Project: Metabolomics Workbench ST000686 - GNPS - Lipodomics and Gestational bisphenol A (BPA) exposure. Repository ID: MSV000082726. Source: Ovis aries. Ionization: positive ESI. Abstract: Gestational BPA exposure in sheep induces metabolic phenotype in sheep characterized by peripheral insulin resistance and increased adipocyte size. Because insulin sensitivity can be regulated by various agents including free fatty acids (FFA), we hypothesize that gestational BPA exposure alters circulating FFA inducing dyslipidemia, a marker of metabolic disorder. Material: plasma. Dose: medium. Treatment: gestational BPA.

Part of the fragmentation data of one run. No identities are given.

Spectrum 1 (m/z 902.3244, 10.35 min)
579.5245 2; 596.8616 4; 597.8636 56; 598.8701 4; 602.5226 2
603.5276 4; 612.8861 3; 613.8918 28; 614.8981 3; 865.7252 8
885.7738 3; 902.3277 100

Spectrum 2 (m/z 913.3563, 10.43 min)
592.5381 5; 607.8527 9; 608.8609 85; 609.8676 100; 610.8738 81
611.8796 56; 612.8856 32; 613.8908 14

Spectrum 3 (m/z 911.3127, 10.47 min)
605.8422 2; 606.8452 22; 607.8525 27; 608.8587 22; 609.8658 16
610.8725 13; 611.8795 8; 612.8871 5; 613.8881 2; 623.5012 3
625.5162 2; 905.7540 36; 911.3057 100

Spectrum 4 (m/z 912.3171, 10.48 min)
269.2259 1; 287.2372 3; 327.2903 1; 339.2886 1; 565.5185 3
589.5201 2; 591.5344 21; 593.5535 2; 603.5351 2; 606.8492 2
607.8534 20; 608.8596 23; 609.8666 22; 610.8718 16; 611.5056 2
611.8792 10; 612.8858 6; 613.5174 6; 613.8909 2; 625.5181 7
627.5381 2; 639.5340 1; 895.7736 7; 912.3154 100

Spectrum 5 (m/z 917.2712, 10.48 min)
611.8773 11; 612.8847 100; 613.8917 67; 614.8931 7

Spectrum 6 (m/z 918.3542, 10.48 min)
612.8861 15; 613.8918 96; 614.8966 15; 918.3519 100

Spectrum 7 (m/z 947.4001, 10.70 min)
593.5434 4; 610.8727 9; 611.8748 9; 612.8773 5; 613.8865 4
641.9316 3; 642.9293 22; 643.9327 17; 644.9414 12; 645.9387 4
912.9150 3; 929.9099 9; 930.9214 3; 944.7493 2; 947.3880 100

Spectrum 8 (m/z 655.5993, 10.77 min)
147.1170 1; 161.1303 1; 287.2552 19; 369.3503 11; 370.3551 7
653.4771 1; 655.5982 100

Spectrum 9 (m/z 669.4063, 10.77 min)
147.1158 5; 287.2578 6; 369.3524 30; 370.3524 90; 371.3575 100
372.3599 36

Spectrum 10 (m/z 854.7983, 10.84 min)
551.4964 2; 552.5043 7; 553.5091 8; 567.5170 2; 579.5339 7
580.5368 11; 581.5400 15; 584.5378 5; 585.5401 1; 605.5507 1
609.5740 1; 854.7985 100

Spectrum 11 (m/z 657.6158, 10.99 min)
135.1184 1; 147.1159 1; 149.1314 2; 161.1323 1; 175.1481 1
215.1795 1; 243.2117 1; 257.2231 1; 259.2411 1; 288.2746 1
289.2708 21; 369.3499 13; 370.3537 3; 592.3889 1; 657.6146 100

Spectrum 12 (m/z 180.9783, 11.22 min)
54.9874 9; 56.0542 7; 61.0664 25; 61.0753 6; 71.9515 6
77.0434 11; 79.0558 9; 98.8922 5; 98.9762 100; 116.9961 8
121.1230 19; 123.0802 28; 138.9717 25; 139.9236 20; 139.9666 49
140.0022 15; 152.0609 8

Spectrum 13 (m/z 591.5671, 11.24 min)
57.0729 1; 69.0729 1; 71.0866 1; 83.0860 1; 85.1027 1
95.0862 1; 97.0996 1; 109.1007 1; 111.1176 1; 123.1154 1
573.3079 1; 573.5563 1; 574.3989 1; 589.6600 2; 589.7236 2
591.5696 100

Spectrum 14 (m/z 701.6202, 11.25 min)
184.0722 1; 291.2859 2; 305.2469 1; 333.2049 2; 333.2748 2
369.3495 2; 370.3554 1; 538.4945 1; 563.4490 1; 581.5477 2
603.5209 4; 641.8434 1; 660.6341 12; 678.6498 2; 683.7421 1
684.5487 1; 701.6198 100

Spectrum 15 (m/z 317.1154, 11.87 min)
80.9479 2; 88.1123 2; 98.9770 2; 105.0301 1; 129.0636 2
183.0062 2; 196.9555 2; 214.9512 2; 238.8751 1; 256.8763 3
256.9249 2; 256.9638 28; 257.0052 2; 257.2480 2; 257.9405 1
258.2500 2; 258.9939 2; 271.1685 1; 274.9734 7; 282.2466 1
293.8971 1; 298.9072 1; 299.1624 6; 299.1989 2; 299.2733 1
300.1749 2; 300.3021 3; 317.1137 100
